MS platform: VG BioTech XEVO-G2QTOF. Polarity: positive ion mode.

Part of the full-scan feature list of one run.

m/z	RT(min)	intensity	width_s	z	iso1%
162.022	1.02	3.6e3	3	-	-
233.059	1.02	3.6e3	3	1	11
179.048	1.03	8.1e3	3	-	-
118.086	1.03	3.3e3	3	-	-
358.098	1.09	1.2e3	6	-	-
175.024	1.20	1.5e3	12	-	-
196.064	1.21	1.2e3	5	-	-
141.018	1.21	1.8e3	3	-	-
131.034	1.21	1.1e3	7	-	-
177.039	1.22	1.3e3	3	-	-
95.013	1.22	1.1e3	3	-	-
116.071	1.25	1.1e3	2	-	-
141.957	1.28	9.7e2	1	1	17
212.059	1.28	5.8e3	4	1	10
118.086	1.28	1.5e3	2	1	5
182.030	1.41	1.9e3	3	-	-
302.135	1.45	2.5e3	4	-	-
133.032	1.51	1.4e3	7	1	9
150.058	1.51	1.2e3	6	1	10
309.096	1.53	1.6e3	1	-	-
309.093	1.60	3.0e3	5	-	-
179.048	1.60	8.8e3	6	1	8
233.059	1.60	3.9e3	6	-	-
308.091	1.61	1.9e4	7	-	-
310.088	1.61	1.7e3	3	-	-
162.022	1.61	3.5e3	6	-	-
141.958	1.64	1.6e3	11	-	-
411.010	1.85	1.5e3	1	-	-
359.101	1.87	3.0e3	2	-	-
129.037	1.87	1.4e3	2	-	-
87.027	1.87	1.1e3	2	-	-
132.048	1.87	3.0e3	2	-	-
360.096	1.87	2.4e3	2	-	-
128.053	1.87	2.9e3	3	-	-
795.146	1.87	2.6e3	2	1	32
196.046	1.87	4.3e4	3	1	10
358.099	1.87	1.8e4	3	-	-
325.078	1.87	1.4e3	2	-	-
130.032	1.88	1.8e3	2	-	-
146.063	1.88	2.2e3	3	-	-
332.133	1.88	2.0e3	5	-	-
129.060	1.88	1.0e3	2	-	-
130.050	1.88	1.8e3	3	-	-
411.009	1.89	1.3e3	2	-	-
241.155	1.91	1.5e3	6	-	-
182.081	1.91	8.2e3	2	1	12
165.054	1.92	5.2e3	2	-	-
147.045	1.92	1.5e3	2	-	-
166.072	1.92	1.2e3	1	-	-
136.075	1.92	3.2e3	2	-	-
424.064	1.92	1.3e3	2	1	35
470.107	1.93	2.5e3	2	1	51
163.060	1.93	9.9e2	2	-	-
127.039	1.93	1.4e3	2	-	-
145.049	1.93	1.4e3	3	-	-
138.091	1.94	1.5e3	3	1	11
121.065	1.95	6.4e3	3	-	-
268.104	1.95	8.0e3	3	-	-
136.062	1.96	3.5e3	3	-	-
269.106	1.96	1.3e3	2	-	-
152.057	2.00	1.7e3	3	1	12
241.152	2.00	1.0e3	1	-	-
147.047	2.01	1.3e3	2	-	-
210.062	2.01	4.0e3	3	-	-
372.114	2.01	2.3e3	2	1	20
160.079	2.02	1.3e3	2	-	-
132.102	2.03	9.9e3	6	-	-
86.097	2.03	2.3e3	6	-	-
133.105	2.03	9.9e2	2	-	-
186.957	2.08	1.1e3	7	-	-
180.088	2.09	5.1e3	3	1	10
254.161	2.11	2.1e3	3	-	-
124.040	2.12	2.4e3	3	1	8
306.101	2.15	2.1e4	3	1	16
144.048	2.15	5.9e3	3	1	17
178.126	2.15	1.2e3	3	1	9
308.098	2.16	1.5e3	3	1	17
146.061	2.17	1.6e3	4	-	-
538.128	2.19	1.6e3	3	-	-
226.072	2.25	1.1e4	3	-	-
209.045	2.25	3.8e3	3	1	15
180.066	2.25	3.1e3	3	1	17
210.077	2.25	6.0e3	3	1	15
227.076	2.25	1.3e3	3	-	-
192.066	2.25	1.2e3	2	1	10
164.071	2.26	3.3e3	3	-	-
147.048	2.27	1.7e3	3	-	-
361.028	2.28	1.2e3	2	-	-
173.023	2.28	1.6e3	3	-	-
168.044	2.28	1.0e3	1	-	-
146.064	2.28	1.5e4	4	-	-
101.042	2.29	1.3e3	3	-	-
290.987	2.29	1.1e3	2	-	-
129.037	2.29	3.3e3	4	-	-
148.059	2.29	9.5e2	3	-	-
147.067	2.30	1.7e3	3	-	-
262.991	2.30	1.5e3	3	-	-
148.061	2.30	9.7e2	1	1	14
138.055	2.32	1.8e3	4	-	-
306.040	2.33	1.2e3	3	-	-
